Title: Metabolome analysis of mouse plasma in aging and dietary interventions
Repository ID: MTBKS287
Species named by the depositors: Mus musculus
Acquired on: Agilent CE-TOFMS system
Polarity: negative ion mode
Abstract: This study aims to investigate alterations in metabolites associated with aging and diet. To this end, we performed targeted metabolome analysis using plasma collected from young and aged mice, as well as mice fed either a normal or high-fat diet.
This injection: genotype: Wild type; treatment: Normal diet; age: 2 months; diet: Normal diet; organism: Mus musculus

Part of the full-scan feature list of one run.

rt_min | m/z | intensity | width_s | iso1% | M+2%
27.42 | 144.991 | 1.7e3 | 15 | - | -
27.44 | 123.989 | 2.1e3 | 5 | - | -
27.46 | 92.131 | 7.6e3 | 5 | - | -
27.46 | 58.874 | 4.5e3 | 6 | - | -
27.47 | 60.184 | 7.1e3 | 43 | - | -
27.48 | 120.542 | 4.1e3 | 5 | - | -
27.49 | 61.792 | 1.6e3 | 16 | - | -
27.50 | 58.967 | 4.6e3 | 9 | - | -
27.51 | 120.173 | 7.8e3 | 5 | - | -
27.51 | 119.936 | 7.6e3 | 9 | - | -
27.51 | 120.926 | 2.6e3 | 5 | - | -
27.51 | 122.037 | 2.5e3 | 5 | - | -
27.51 | 121.483 | 2.0e3 | 4 | - | -
27.51 | 61.573 | 1.7e3 | 5 | - | -
27.52 | 58.972 | 4.5e3 | 7 | - | -
27.52 | 120.868 | 2.8e3 | 12 | - | -
27.52 | 60.890 | 2.7e3 | 5 | - | -
27.53 | 120.498 | 4.3e3 | 9 | - | -
27.53 | 122.042 | 2.8e3 | 3 | - | -
27.53 | 62.030 | 2.6e3 | 3 | - | -
27.56 | 120.548 | 4.1e3 | 3 | - | -
27.56 | 121.195 | 2.6e3 | 7 | - | -
27.56 | 118.672 | 1.8e3 | 5 | - | -
27.58 | 123.990 | 1.9e3 | 4 | - | -
27.59 | 61.113 | 3.0e3 | 8 | - | -
27.59 | 120.984 | 2.7e3 | 7 | - | -
27.59 | 118.768 | 1.7e3 | 8 | - | -
27.61 | 59.982 | 1.4e4 | 17 | - | -
27.61 | 120.696 | 3.2e3 | 5 | - | -
27.62 | 94.016 | 3.8e3 | 75 | - | -
27.62 | 60.627 | 3.6e3 | 9 | - | -
27.63 | 60.184 | 7.0e3 | 7 | - | -
27.63 | 118.242 | 2.2e3 | 5 | - | -
27.64 | 118.933 | 1.9e3 | 4 | - | -
27.64 | 121.842 | 1.5e3 | 6 | - | -
27.66 | 92.224 | 3.3e3 | 6 | - | -
27.66 | 61.090 | 3.2e3 | 18 | - | -
27.66 | 118.603 | 2.0e3 | 3 | - | -
27.66 | 61.586 | 1.8e3 | 9 | - | -
27.67 | 58.704 | 4.1e3 | 7 | - | -
27.67 | 121.291 | 2.2e3 | 5 | - | -
27.69 | 120.715 | 3.3e3 | 5 | - | -
27.69 | 121.188 | 2.6e3 | 9 | - | -
27.69 | 61.564 | 1.8e3 | 5 | - | -
27.70 | 120.600 | 3.9e3 | 5 | - | -
27.70 | 60.754 | 3.1e3 | 7 | - | -
27.70 | 682.022 | 1.7e3 | 5 | - | -
27.70 | 61.605 | 1.7e3 | 6 | - | -
27.72 | 119.988 | 6.8e3 | 4 | - | -
27.72 | 60.854 | 2.9e3 | 11 | - | -
27.72 | 144.996 | 1.6e3 | 11 | - | -
27.72 | 61.797 | 1.5e3 | 5 | - | -
27.73 | 60.166 | 7.2e3 | 10 | - | -
27.73 | 134.047 | 2.1e3 | 5 | - | -
27.73 | 194.983 | 1.7e3 | 9 | - | -
27.73 | 118.780 | 1.6e3 | 7 | - | -
27.77 | 120.690 | 3.4e3 | 7 | - | -
27.78 | 60.184 | 6.9e3 | 9 | - | -
27.78 | 121.304 | 2.2e3 | 5 | - | -
27.78 | 118.850 | 1.8e3 | 4 | - | -
27.79 | 123.993 | 2.0e3 | 11 | - | -
27.79 | 682.030 | 1.9e3 | 7 | - | -
27.80 | 58.937 | 4.7e3 | 6 | - | -
27.80 | 120.958 | 2.6e3 | 6 | - | -
27.81 | 61.404 | 2.0e3 | 5 | - | -
27.82 | 92.132 | 8.0e3 | 9 | - | -
27.83 | 92.162 | 4.4e3 | 7 | - | -
27.83 | 60.836 | 2.9e3 | 5 | - | -
27.83 | 92.314 | 2.8e3 | 12 | - | -
27.83 | 118.590 | 2.0e3 | 5 | - | -
27.85 | 120.268 | 5.7e3 | 5 | - | -
27.85 | 60.374 | 5.0e3 | 8 | - | -
27.86 | 119.561 | 1.6e4 | 5 | - | -
27.86 | 60.166 | 7.0e3 | 7 | - | -
27.86 | 121.240 | 2.4e3 | 6 | - | -
27.86 | 121.650 | 1.8e3 | 7 | - | -
27.87 | 120.677 | 3.3e3 | 6 | - | -
27.87 | 106.021 | 1.7e3 | 14 | - | -
27.88 | 58.941 | 4.8e3 | 5 | - | -
27.88 | 61.090 | 3.2e3 | 7 | - | -
27.88 | 58.492 | 2.1e3 | 7 | - | -
27.88 | 118.059 | 1.9e3 | 6 | - | -
27.88 | 118.869 | 1.7e3 | 5 | - | -
27.89 | 59.639 | 1.5e4 | 9 | - | -
27.89 | 60.813 | 3.0e3 | 3 | - | -
27.89 | 61.463 | 1.9e3 | 5 | - | -
27.89 | 194.989 | 1.5e3 | 13 | - | -
27.90 | 119.650 | 1.4e4 | 6 | - | -
27.90 | 60.940 | 2.7e3 | 6 | - | -
27.91 | 59.671 | 1.5e4 | 9 | - | -
27.95 | 92.246 | 3.2e3 | 4 | - | -
27.95 | 58.545 | 2.9e3 | 4 | - | -
27.96 | 61.163 | 2.6e3 | 4 | - | -
27.96 | 92.531 | 1.5e3 | 5 | - | -
